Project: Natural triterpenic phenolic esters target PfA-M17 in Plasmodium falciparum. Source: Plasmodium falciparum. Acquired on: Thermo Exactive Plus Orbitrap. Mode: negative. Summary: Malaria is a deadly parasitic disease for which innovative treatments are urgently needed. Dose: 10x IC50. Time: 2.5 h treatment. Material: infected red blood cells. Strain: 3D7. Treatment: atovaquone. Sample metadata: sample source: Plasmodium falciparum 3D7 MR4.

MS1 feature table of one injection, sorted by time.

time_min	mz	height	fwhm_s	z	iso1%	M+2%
10.28	390.285	7.1e5	26	1	21	-
10.29	158.118	2.3e6	8	-	-	-
10.30	429.368	7.6e5	23	1	26	-
10.32	223.019	2.5e6	13	-	-	-
10.34	185.042	2.3e6	30	1	8	-
10.34	310.168	9.6e5	26	1	13	4
10.35	276.198	5.4e6	27	1	14	1
10.35	155.032	1.3e6	10	1	5	-
10.35	275.201	1.3e6	27	1	15	59
10.35	274.202	1.0e6	32	-	-	-
10.35	378.186	5.5e5	28	1	19	-
10.36	115.040	1.2e6	13	1	6	-
10.36	214.177	9.1e5	2	1	26	-
10.36	242.175	7.3e5	20	-	-	-
10.39	259.021	1.4e6	2	-	-	-
10.39	695.085	1.4e6	3	1	22	-
10.39	369.021	1.1e6	3	1	11	-
10.39	445.015	6.9e5	3	-	-	-
10.39	710.096	5.8e5	3	1	23	-
10.41	158.025	4.5e6	6	-	-	-
10.41	289.212	1.4e6	22	1	15	-
10.41	665.103	1.4e6	3	1	21	-
10.42	540.205	1.0e6	5	1	24	-
10.43	262.040	4.4e6	3	1	26	2
10.43	339.039	2.5e6	5	1	8	-
10.43	345.239	2.1e6	6	1	19	-
10.43	259.129	2.1e6	5	1	13	-
10.43	294.254	1.7e6	5	1	16	-
10.43	229.011	1.2e6	5	-	-	-
10.43	212.129	1.0e6	5	1	13	-
10.43	523.082	9.5e5	4	1	16	-
10.43	359.291	9.1e5	5	1	22	-
10.43	136.076	9.0e5	5	1	7	-
10.43	290.196	8.9e5	5	1	15	-
10.43	285.217	8.1e5	5	1	14	-
10.43	344.243	7.8e5	5	1	19	52
10.43	210.149	7.6e5	5	1	13	-
10.43	128.951	5.3e5	4	-	-	-
10.43	579.102	5.3e5	4	1	16	-
10.44	343.040	2.0e6	5	1	9	-
10.44	237.091	1.3e6	5	1	9	-
10.44	240.160	6.4e5	6	1	12	-
10.45	172.900	7.6e5	9	-	-	-
10.45	158.526	7.2e5	3	2	15	-
10.45	321.194	1.3e6	7	-	-	-
10.46	174.898	7.3e5	9	-	-	-
10.46	116.928	7.3e5	55	-	-	-
10.49	202.026	5.4e5	18	1	16	-
10.49	261.029	5.3e5	22	-	-	-
10.50	201.025	4.0e6	9	1	7	15
10.50	234.975	9.7e5	33	-	-	-
10.50	283.028	9.1e5	19	1	6	14
10.50	505.165	6.0e5	5	1	21	-
10.50	372.169	5.6e5	58	1	19	-
10.51	202.987	7.1e5	17	1	6	-
10.52	299.005	2.0e6	21	1	9	-
10.52	245.034	6.5e5	20	1	9	-
10.53	199.001	1.3e6	6	1	4	-
10.53	248.032	7.4e5	2	-	-	-
10.57	145.050	8.1e5	8	1	8	-
10.57	130.944	5.2e5	48	-	-	-
10.59	248.032	4.3e6	5	1	9	1
10.59	205.028	1.1e6	4	1	7	5
10.59	230.022	5.4e5	6	1	9	-
10.61	148.007	5.4e5	8	-	-	-
10.62	218.139	2.1e6	4	-	-	-
10.64	200.165	1.6e6	8	-	-	-
10.64	185.042	1.4e6	27	-	-	-
10.68	223.019	1.7e6	24	-	-	-
10.69	200.165	1.6e6	4	-	-	-
10.82	275.201	9.0e5	23	-	-	-
10.83	245.113	1.6e6	7	1	11	-
10.85	218.139	2.3e6	19	-	-	-
10.85	226.144	1.7e6	24	1	14	-
10.91	129.055	5.9e5	26	-	-	-
10.92	200.165	1.9e6	14	-	-	-
10.92	390.285	5.5e5	21	1	21	-
10.94	177.076	3.9e6	10	-	-	-
10.96	276.198	3.8e6	23	1	13	4
10.96	200.165	1.9e6	5	-	-	-
10.96	485.133	7.5e5	7	1	20	4
10.98	218.139	2.4e6	6	-	-	-
10.99	219.086	8.6e5	8	-	-	-
11.00	117.019	2.8e6	2	-	-	-
11.01	233.102	1.6e6	17	-	-	-
11.04	199.022	2.4e6	2	-	-	-
11.06	257.027	3.8e6	2	1	11	-
11.08	118.022	4.9e6	4	1	1	1
11.08	141.017	4.4e6	3	-	-	-
11.08	199.022	3.9e6	5	1	6	-
11.08	423.151	7.4e5	6	1	19	-
11.11	177.076	5.1e6	10	-	-	-
11.11	215.184	1.6e6	3	-	-	-
11.11	218.139	1.6e6	3	-	-	-
11.16	352.063	5.4e5	6	1	11	8
11.18	332.145	1.1e6	6	1	15	-
11.18	117.055	6.8e5	26	1	6	-
11.19	372.140	4.0e6	5	1	17	2
11.19	217.002	3.4e6	26	-	-	-
11.19	169.048	1.7e6	5	-	-	-
11.19	185.042	8.1e5	54	1	8	-
11.19	116.928	6.0e5	36	-	-	-
11.19	130.944	5.4e5	56	-	-	-
11.22	215.184	3.8e6	3	-	-	-
11.22	200.165	2.3e6	8	1	12	-
11.22	217.107	1.2e6	12	-	-	-
11.23	233.102	5.3e6	6	-	-	-
11.23	173.081	1.2e6	7	-	-	-
11.36	276.198	5.3e6	28	1	13	5
11.36	296.183	2.1e6	36	1	15	-
11.36	275.201	1.2e6	28	1	15	57
11.36	390.285	8.5e5	52	-	-	-
11.37	195.033	4.2e6	6	1	7	4
11.42	429.368	6.6e5	25	1	26	-
11.43	209.058	1.7e6	12	-	-	-
11.44	173.081	3.8e6	9	-	-	-
11.44	129.055	1.7e6	8	1	6	-
11.48	387.285	5.2e5	46	-	-	-
11.49	217.107	1.3e6	16	-	-	-
11.52	122.024	4.0e6	5	1	7	-
11.53	122.024	3.9e6	5	1	7	-
11.53	232.118	2.3e6	20	-	-	-
11.54	388.269	1.8e6	43	-	-	-
11.56	218.102	2.5e6	5	1	10	-
11.56	159.066	1.7e6	8	1	8	-
11.64	209.058	3.0e6	13	-	-	-
11.65	219.086	2.0e6	51	-	-	-
11.65	242.175	1.0e6	49	1	14	-
11.66	218.139	4.1e6	33	-	-	-
11.67	197.079	4.2e6	7	-	-	-
11.72	251.050	1.4e6	30	-	-	-
11.72	245.033	1.3e6	31	-	-	-
11.72	131.034	1.3e6	13	1	5	-
11.72	344.280	7.3e5	52	1	21	-
11.72	324.215	5.8e5	34	1	17	-
11.76	262.165	1.3e6	34	1	14	-
11.78	234.105	2.5e6	22	-	-	-
11.81	359.156	8.7e5	6	1	17	-
11.81	273.065	7.4e5	26	-	-	-
11.82	275.088	1.6e6	6	1	12	-
11.83	279.082	1.1e6	24	1	11	-
11.87	209.058	3.3e6	14	1	10	34
11.87	262.129	1.4e6	36	-	-	-
11.87	283.054	7.4e5	5	1	9	-
11.88	246.170	4.8e6	13	-	-	-
11.88	243.061	6.9e5	6	1	12	-
11.89	232.118	3.2e6	27	-	-	-
11.89	277.128	9.9e5	31	1	14	-
11.89	290.160	8.9e5	29	-	-	-
11.89	247.118	6.4e5	30	-	-	-
11.91	197.079	5.5e6	6	-	-	-
11.94	488.235	4.5e6	6	1	21	3
11.94	346.124	2.9e6	6	1	15	2
11.95	174.113	6.4e5	38	-	-	-
11.96	200.165	2.3e6	30	-	-	-
11.96	490.178	8.9e5	6	1	21	-
11.97	230.175	1.9e6	34	1	13	-
11.97	229.046	1.3e6	5	1	10	-
11.97	373.306	9.8e5	51	-	-	-
11.97	229.191	8.4e5	20	1	14	-
11.97	208.074	5.5e5	38	-	-	-
11.98	246.170	5.3e6	8	1	13	-
11.98	260.149	2.5e6	26	-	-	-
11.98	235.118	1.5e6	55	1	12	-
11.98	269.038	7.2e5	4	1	11	-
11.99	132.030	2.1e6	2	-	-	-
11.99	216.160	2.0e6	20	1	12	-
11.99	158.118	2.0e6	31	1	9	-
11.99	263.149	2.0e6	27	-	-	-
11.99	172.097	1.9e6	40	1	10	-
11.99	304.078	1.7e6	5	1	10	-
11.99	289.212	1.3e6	31	1	13	-
11.99	245.139	1.0e6	27	-	-	-
11.99	317.243	5.8e5	20	1	17	-
12.00	228.196	9.3e5	20	1	15	12
12.00	149.062	8.1e5	25	-	-	-
12.00	234.134	6.4e5	25	-	-	-
12.00	141.055	5.7e5	18	-	-	-
12.01	359.156	6.6e5	5	1	15	-
12.02	133.014	5.9e5	6	-	-	-
12.03	257.038	1.9e6	6	1	9	-
12.03	285.069	9.1e5	4	-	-	-
12.03	157.025	6.5e5	2	-	-	-
12.03	114.019	5.6e5	2	-	-	-
12.05	275.088	2.7e6	6	1	12	-
12.06	133.033	4.6e6	4	-	-	-
12.06	318.093	9.2e5	6	-	-	-
12.07	274.960	1.4e6	4	-	-	-
12.07	132.027	1.1e6	2	-	-	-
12.07	134.034	1.0e6	9	1	6	-
12.08	133.033	5.0e6	4	1	2	1
12.08	158.009	4.4e6	6	1	6	1
12.08	115.003	2.6e6	3	-	-	-
12.08	353.082	2.2e6	7	-	-	-
12.09	157.025	1.6e6	4	1	5	-
12.09	127.480	9.9e5	5	-	-	-
12.10	158.009	4.5e6	4	1	5	-
12.10	115.003	2.8e6	3	1	5	2
12.10	352.076	1.8e6	7	-	-	-
12.10	274.960	1.4e6	7	1	8	-
12.11	176.032	2.7e6	9	-	-	-
12.11	114.019	1.0e6	5	1	7	-
12.11	549.103	7.7e5	11	1	20	-
12.12	115.003	2.6e6	3	1	5	2
12.12	133.014	7.1e5	6	-	-	-
12.13	175.039	5.6e6	9	1	6	-
12.14	261.133	2.9e6	3	-	-	-
12.14	246.170	2.9e6	3	-	-	-
12.14	351.069	7.7e5	6	1	10	-
12.14	174.706	5.7e5	6	-	-	-
12.15	373.060	3.1e6	13	1	12	-
12.15	175.053	9.1e5	5	-	-	-
12.15	175.020	7.8e5	5	-	-	-
12.16	141.017	1.7e6	3	-	-	-
12.16	389.167	5.7e5	6	1	21	-
12.17	177.075	5.2e6	4	-	-	-
12.17	121.029	1.1e6	4	1	7	-
12.17	209.058	6.1e5	3	-	-	-
12.18	257.038	1.8e6	9	-	-	-
12.18	197.079	1.5e6	3	-	-	-
12.18	132.032	8.3e5	3	-	-	-
12.18	363.034	6.1e5	6	1	17	-
12.19	285.069	9.2e5	7	1	11	-
12.20	177.076	5.4e6	2	-	-	-
12.20	147.029	8.2e5	12	1	6	-
12.21	131.035	6.7e5	10	-	-	-
12.22	197.079	3.3e6	2	-	-	-
12.23	261.072	2.3e6	7	1	10	-
12.23	200.165	2.1e6	4	-	-	-
12.24	260.149	2.3e6	12	1	13	-
12.24	209.058	1.0e6	10	-	-	-
12.24	129.055	9.5e5	10	1	6	-
12.24	228.196	9.3e5	12	1	16	-
12.25	474.234	1.9e6	6	1	22	4
12.25	230.175	1.6e6	12	1	13	-
12.26	356.102	1.2e6	5	1	16	-
12.27	332.145	3.9e6	6	1	15	-
12.27	133.014	3.6e6	6	-	-	-
12.28	141.016	4.1e6	10	-	-	-
12.28	216.160	1.7e6	11	1	13	-
12.28	276.198	1.4e6	11	1	13	-
12.28	219.086	9.8e5	13	-	-	-
12.28	262.137	7.5e5	13	-	-	-
12.28	174.113	6.7e5	10	-	-	-
12.28	194.095	5.3e5	10	-	-	-
12.29	263.149	2.2e6	12	1	15	-
12.29	262.165	1.1e6	13	1	12	-
12.29	247.118	5.8e5	12	-	-	-
12.30	152.071	1.1e6	6	1	9	-
12.30	234.134	8.9e5	13	-	-	-
12.31	270.170	9.0e5	391	-	-	-
12.31	317.243	7.5e5	11	1	18	-
12.31	290.160	5.3e5	12	-	-	-
12.32	191.092	4.2e6	5	-	-	-
12.32	197.079	5.4e6	8	1	10	-
12.32	200.165	2.8e6	10	-	-	-
12.32	158.118	2.4e6	12	1	9	-
12.32	235.118	1.7e6	14	1	12	-
12.32	229.046	1.6e6	6	1	9	-
12.32	245.139	1.4e6	12	1	12	-
12.32	149.062	1.1e6	13	-	-	-
12.32	373.306	9.9e5	10	-	-	-
12.32	358.125	8.2e5	10	1	15	-
12.32	245.033	8.1e5	10	-	-	-
12.32	472.167	7.6e5	7	1	18	-
12.32	114.092	5.9e5	10	-	-	-
12.32	159.066	5.9e5	13	-	-	-
12.32	217.002	5.7e5	12	-	-	-
12.32	251.050	5.5e5	9	-	-	-
12.33	115.003	5.3e6	2	-	-	-
12.33	269.038	7.3e5	6	1	10	-
12.35	141.016	4.1e6	10	-	-	-
12.36	132.971	5.5e5	2	-	-	-
12.39	215.017	2.3e6	3	1	7	-
12.40	159.010	5.4e5	7	-	-	-
12.41	274.024	1.5e6	6	1	13	38
12.42	289.017	3.4e6	6	1	8	3
12.42	267.035	2.0e6	6	1	10	-
12.44	215.017	2.4e6	6	-	-	-
12.44	243.048	1.7e6	9	1	10	-
12.45	147.029	4.4e6	2	-	-	-
12.46	218.139	5.3e6	4	-	-	-
12.46	245.113	8.5e5	6	1	13	-
12.46	133.004	5.8e5	5	1	9	-
12.48	141.055	8.3e5	3	-	-	-
12.48	444.209	6.3e5	6	-	-	-
12.49	233.102	4.8e6	5	-	-	-
12.49	138.055	3.0e6	2	-	-	-
12.49	200.165	2.8e6	4	-	-	-
12.50	129.019	2.6e6	6	1	5	-
12.51	192.095	3.0e6	3	-	-	-
12.53	182.045	4.3e6	6	1	8	-
12.53	123.032	1.6e6	6	1	6	-
12.54	264.048	6.1e5	5	1	10	-
12.55	158.118	1.9e6	34	1	10	-
12.55	145.050	8.7e5	8	1	10	-
12.56	192.095	4.6e6	5	-	-	-
12.56	177.076	2.7e6	8	-	-	-
12.56	132.030	1.9e6	15	-	-	-
12.56	373.306	9.9e5	18	1	25	-
12.57	177.022	6.4e5	5	-	-	-
12.58	289.212	1.7e6	24	1	16	-
12.58	141.055	1.6e6	11	1	9	-
12.60	229.191	1.4e6	20	-	-	-
12.60	236.023	9.6e5	5	-	-	-
12.61	177.076	3.1e6	3	-	-	-
12.61	296.183	9.0e5	18	-	-	-
12.61	152.071	8.4e5	5	-	-	-
12.61	273.095	5.8e5	11	1	12	-
12.61	210.149	5.4e5	29	1	17	-
12.62	390.285	5.8e5	30	-	-	-
12.63	302.098	2.7e6	6	1	11	-
12.63	474.183	6.5e5	6	1	22	-
12.64	191.087	6.7e5	6	1	10	-
12.65	191.096	6.1e5	15	-	-	-
12.66	191.088	7.5e5	8	1	9	-
12.67	177.076	3.6e6	9	-	-	-
12.67	263.149	1.5e6	33	-	-	-
12.67	251.050	8.4e5	19	1	9	-
12.68	160.025	3.4e6	3	-	-	-
12.68	217.002	1.0e6	34	-	-	-
12.68	245.138	9.3e5	34	1	15	-
12.68	129.055	5.4e5	33	-	-	-
12.69	200.165	4.9e6	21	1	13	-
12.69	217.107	2.1e6	36	-	-	-
12.69	172.097	2.0e6	33	1	10	-
12.69	276.198	1.9e6	31	-	-	-
12.69	262.165	7.7e5	34	-	-	-
12.69	245.033	7.6e5	32	-	-	-
12.69	174.113	6.1e5	34	-	-	-
12.69	185.042	5.9e5	23	-	-	-
12.70	240.160	9.0e5	13	1	14	-
12.70	223.019	5.8e5	28	-	-	-
12.71	219.086	1.0e6	34	-	-	-
12.74	159.066	9.9e5	32	-	-	-
12.75	236.023	1.1e6	5	1	7	-
12.75	156.102	6.7e5	35	-	-	-
12.75	440.250	6.6e5	6	1	22	-
12.76	160.025	5.3e6	5	1	5	1
12.76	174.040	2.8e6	6	1	6	-
12.76	362.119	6.1e5	5	1	17	-
12.79	160.024	5.4e6	6	1	5	-
12.80	245.113	1.7e6	6	1	11	-
12.80	227.103	6.1e5	6	1	12	-
12.80	177.076	3.5e6	10	-	-	-
12.81	133.014	4.6e6	13	-	-	-
12.81	523.151	8.2e5	4	1	19	-
12.81	343.075	7.6e5	6	1	13	-
12.81	131.071	6.6e5	24	-	-	-
12.83	145.050	9.2e5	8	1	8	-
12.85	261.055	1.1e6	6	1	10	-
12.90	257.077	6.4e5	6	1	12	-
12.91	173.081	5.2e6	4	-	-	-
12.91	244.191	4.6e6	22	1	14	-
12.91	218.139	4.3e6	5	-	-	-
12.91	261.133	3.2e6	34	1	14	-
12.91	243.061	2.3e6	5	1	10	-
12.91	230.175	1.8e6	28	1	12	-
12.91	232.118	1.3e6	35	-	-	-
12.91	259.129	8.1e5	5	1	12	-
12.91	209.058	8.1e5	32	-	-	-
12.91	268.191	6.5e5	15	-	-	-
12.92	341.243	7.1e5	33	1	23	-
12.92	280.131	6.3e5	9	-	-	-
12.93	147.066	1.1e6	14	1	8	-
12.95	145.014	4.2e6	2	-	-	-
12.95	177.076	2.6e6	3	-	-	-
12.96	244.155	2.5e6	11	-	-	-
12.96	256.191	1.2e6	13	-	-	-
12.96	115.040	8.6e5	13	-	-	-
12.96	290.160	7.4e5	23	1	16	-
12.96	332.207	6.6e5	11	1	19	-
12.98	174.956	1.2e6	27	-	-	-
12.98	161.045	5.2e5	6	-	-	-
12.99	117.055	1.8e6	9	1	6	-
12.99	166.996	1.4e6	4	1	5	-
13.00	258.206	1.7e6	9	-	-	-
13.00	157.050	9.2e5	6	1	9	-
13.00	390.133	5.2e5	5	1	18	-
13.01	376.135	2.5e6	5	1	16	-
13.01	232.045	2.1e6	4	1	9	-
13.01	218.066	2.0e6	4	1	9	-
13.02	141.017	3.3e6	3	-	-	-
13.02	245.077	2.0e6	5	1	9	-
13.06	306.066	4.4e6	7	2	22	-
13.07	917.217	4.4e6	5	2	74	-
13.08	316.114	5.5e5	6	1	12	-
13.11	228.196	2.0e6	3	-	-	-
13.12	117.055	1.0e6	10	-	-	-
13.12	246.061	5.3e5	5	1	11	-
13.13	633.124	1.0e6	12	1	22	-
13.14	145.086	2.0e6	11	-	-	-
13.14	177.076	1.6e6	6	-	-	-
13.15	417.198	1.8e6	6	1	19	-
13.15	160.024	1.0e6	12	-	-	-
13.16	141.016	4.1e6	7	-	-	-
13.16	554.121	1.9e6	6	1	21	9
13.18	275.088	2.6e6	6	1	11	-
13.18	202.108	2.0e6	10	1	11	-
13.18	359.254	1.3e6	15	1	20	-
